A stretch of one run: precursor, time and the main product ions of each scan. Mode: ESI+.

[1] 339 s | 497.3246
High (30-100%) | 480.325, 479.318, 244.990, 109.062, 408.218, 120.090, 483.927, 482.365, 481.312, 226.934, 494.279, 208.139, 253.952, 258.178, 341.008, 429.083
Mid (5-30%) | 300.082, 207.041, 359.243, 409.184, 466.194, 209.137

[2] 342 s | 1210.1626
High (30-100%) | 289.154
Mid (5-30%) | 233.088, 944.004, 290.167, 1027.122, 716.810, 869.334, 936.715, 460.923, 158.836, 249.179, 753.060, 864.991, 150.972, 920.038, 259.234, 682.010, 338.894, 868.002, 293.131, 510.292, 586.810

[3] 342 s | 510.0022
High (30-100%) | 312.288, 123.119, 302.694, 307.167, 289.156, 300.293, 244.202, 443.239, 177.058, 245.130, 255.229, 444.976, 301.784, 380.993, 394.225, 232.005, 173.107, 389.796, 410.372
Mid (5-30%) | 244.137, 313.284, 344.194

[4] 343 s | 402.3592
High (30-100%) | 283.264
Mid (5-30%) | 277.928, 107.055, 270.882, 348.219, 103.865, 169.023, 200.960, 227.125, 295.220, 341.180, 284.268, 399.311, 224.002, 289.157, 281.897, 147.116, 341.030, 238.036, 346.287, 256.125, 199.058

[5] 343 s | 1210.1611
High (30-100%) | 289.150, 287.207
Mid (5-30%) | 497.719, 226.975, 116.937, 996.374, 233.097, 288.799, 352.933, 814.786, 296.692, 290.221, 1094.563, 217.089, 290.157, 461.154, 652.771, 1148.765, 948.354, 783.580, 360.323, 943.995

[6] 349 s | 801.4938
High (30-100%) | 479.309, 480.318
Mid (5-30%) | 540.347, 481.319, 407.175, 421.199, 291.175, 361.294, 104.991, 414.236, 482.321, 466.770, 241.099, 349.205, 366.145, 537.306, 163.122, 616.890, 362.188, 449.264, 461.299, 179.143

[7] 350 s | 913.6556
High (30-100%) | 457.331, 421.309, 458.333
Mid (5-30%) | 439.320, 187.149, 175.149, 263.164, 217.160, 177.165, 189.164, 159.118, 297.221, 393.313, 422.313, 440.321, 233.153, 173.133, 147.118, 163.076, 253.194, 199.149, 279.212

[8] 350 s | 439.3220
High (30-100%) | 189.163, 145.100, 173.133, 133.100, 159.118, 157.100, 403.303, 255.209, 203.141, 229.159, 143.088, 107.083, 297.219, 119.085, 171.118, 211.147, 213.131, 231.129, 147.118, 163.155, 185.095, 169.100

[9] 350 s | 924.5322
High (30-100%) | 922.009, 407.183
Mid (5-30%) | 923.014, 677.978, 408.187, 789.989, 479.312, 565.965
Low (0-5%) | 409.184

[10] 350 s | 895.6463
High (30-100%) | 421.308, 439.320, 457.330, 422.313, 279.212, 175.148, 189.164, 297.222, 299.200, 205.123
Mid (5-30%) | 187.149, 440.325, 173.134, 147.118, 293.223, 263.166, 339.226, 133.099, 458.330, 243.137, 239.195, 393.314

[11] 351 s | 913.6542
High (30-100%) | 457.327, 217.155, 421.310, 439.321, 177.163, 458.333, 263.161, 187.148
Mid (5-30%) | 704.969, 705.468, 207.175, 175.145, 201.161, 279.202, 131.086, 295.230, 95.090, 107.085, 185.130, 205.125, 422.314, 203.176

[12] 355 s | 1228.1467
High (30-100%) | 307.141, 325.146
Mid (5-30%) | 337.211, 690.938, 261.170, 489.375, 838.695, 310.195, 567.859, 584.368, 675.679, 308.149, 320.925, 972.552, 524.320, 526.346, 631.784, 254.167, 802.646, 852.655, 969.389, 281.246

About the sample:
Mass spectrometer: maXis
Preparation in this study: Stock compounds (10 mM DMSO) pooled per row into methanol, diluted to 10 µM; Kinetex C18 column, 7 min water-acetonitrile gradient with 0.1% formic acid; Bruker maXis qTOF, positive ESI, data-dependent MS/MS.
Study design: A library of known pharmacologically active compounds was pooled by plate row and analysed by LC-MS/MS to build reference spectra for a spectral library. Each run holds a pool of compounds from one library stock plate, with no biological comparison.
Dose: 10 µM
Extract: methanol
Run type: standard
Dataset: NIH Pharmacologically Active Library
